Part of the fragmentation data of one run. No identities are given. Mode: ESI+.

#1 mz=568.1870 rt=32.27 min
{"moz": [184.072, 104.106, 185.076, 549.405, 105.110, 186.077, 550.403, 210.218, 478.245, 116.152, 462.661, 120.931, 486.750, 171.968, 313.939, 263.905, 263.272, 202.932],
 "relInt": [999, 518, 245, 68, 65, 58, 53, 52, 43, 40, 40, 39, 38, 36, 36, 36, 36, 34]}

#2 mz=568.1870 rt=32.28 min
{"moz": [519.081, 549.420, 371.083, 550.473, 183.959, 551.422, 505.478, 523.483, 517.694, 465.243, 503.089, 184.886, 510.566, 519.825, 548.518],
 "relInt": [999, 674, 407, 351, 182, 116, 69, 59, 46, 46, 38, 34, 32, 32, 31]}

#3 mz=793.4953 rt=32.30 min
{"moz": [337.212, 775.478, 621.451, 359.182, 757.532, 639.551, 776.602, 734.449, 311.243, 733.707, 695.590, 361.293, 335.336, 749.684, 622.525, 663.369, 338.227, 751.371],
 "relInt": [999, 885, 494, 416, 134, 126, 110, 104, 92, 86, 82, 76, 76, 70, 66, 63, 62, 58]}

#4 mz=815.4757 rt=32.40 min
{"moz": [337.272, 381.238, 359.255, 479.214, 120.965, 457.229, 184.072, 461.192, 195.001, 431.214, 311.256, 505.230, 815.469, 407.252, 385.271, 439.210, 325.200, 121.100],
 "relInt": [999, 719, 686, 677, 644, 544, 317, 222, 156, 128, 103, 102, 86, 80, 66, 57, 52, 46]}

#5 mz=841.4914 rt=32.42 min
{"moz": [337.272, 407.253, 505.228, 385.271, 120.965, 457.229, 184.072, 487.207, 359.253, 195.001, 351.215, 439.212, 425.265, 185.075, 93.069, 841.487, 95.085],
 "relInt": [999, 907, 809, 678, 550, 509, 338, 207, 204, 146, 83, 53, 49, 45, 31, 30, 30]}

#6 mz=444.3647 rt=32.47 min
{"moz": [401.277, 311.291, 166.086, 151.073, 103.126, 175.815, 322.280, 112.038],
 "relInt": [999, 711, 653, 631, 555, 539, 500, 473]}

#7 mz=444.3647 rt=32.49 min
{"moz": [427.237, 429.128, 426.387, 339.417, 213.119, 409.241, 145.013, 399.294, 359.147, 401.225, 408.157, 337.326, 386.180, 343.122, 423.197, 168.977, 363.143, 415.112],
 "relInt": [999, 403, 247, 147, 112, 103, 100, 85, 77, 66, 54, 53, 50, 48, 43, 42, 36, 33]}

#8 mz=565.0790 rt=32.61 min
{"moz": [195.035, 371.052, 329.005, 104.107, 310.994, 184.073, 353.039, 149.043, 477.003, 504.289, 116.968, 379.314, 152.956, 216.995, 150.868, 425.225, 372.082, 493.757],
 "relInt": [999, 498, 322, 151, 146, 107, 89, 72, 56, 51, 50, 44, 43, 42, 42, 39, 39, 38]}

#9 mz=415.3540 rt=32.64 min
{"moz": [397.330, 338.283, 379.330, 398.384, 327.031, 271.227, 149.078, 339.221, 370.350, 175.144, 355.185, 369.406, 243.167, 257.246, 177.108, 289.300, 299.246, 267.071],
 "relInt": [999, 705, 579, 172, 95, 73, 68, 64, 64, 62, 61, 61, 61, 49, 47, 46, 43, 41]}

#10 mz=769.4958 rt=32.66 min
{"moz": [751.598, 337.235, 597.575, 335.287, 671.656, 711.526, 710.549, 184.091, 459.308, 586.508, 725.330, 760.119, 628.527, 737.628, 709.348, 432.835, 713.451, 361.158],
 "relInt": [999, 717, 666, 378, 337, 268, 208, 139, 120, 117, 113, 107, 106, 105, 102, 101, 100, 95]}

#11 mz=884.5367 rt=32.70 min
{"moz": [866.517, 824.429, 848.592, 823.514, 799.333, 699.604, 867.382, 797.492, 479.226, 811.517, 524.502, 842.184, 540.186, 827.580, 623.429, 462.002, 849.484, 736.947],
 "relInt": [999, 536, 452, 443, 424, 395, 388, 346, 339, 327, 244, 219, 212, 190, 184, 182, 169, 154]}

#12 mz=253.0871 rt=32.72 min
{"moz": [235.157, 196.119, 236.133, 138.024, 211.050, 178.156, 195.037, 193.127, 221.212, 210.167, 217.143, 196.993, 139.107, 194.159, 154.124, 207.091, 180.205],
 "relInt": [999, 735, 348, 287, 205, 160, 139, 56, 45, 41, 40, 38, 34, 34, 34, 31, 30]}

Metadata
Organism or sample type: Mus musculus
Material: lung
Method: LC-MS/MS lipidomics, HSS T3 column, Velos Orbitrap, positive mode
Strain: C57BL/6J
Title: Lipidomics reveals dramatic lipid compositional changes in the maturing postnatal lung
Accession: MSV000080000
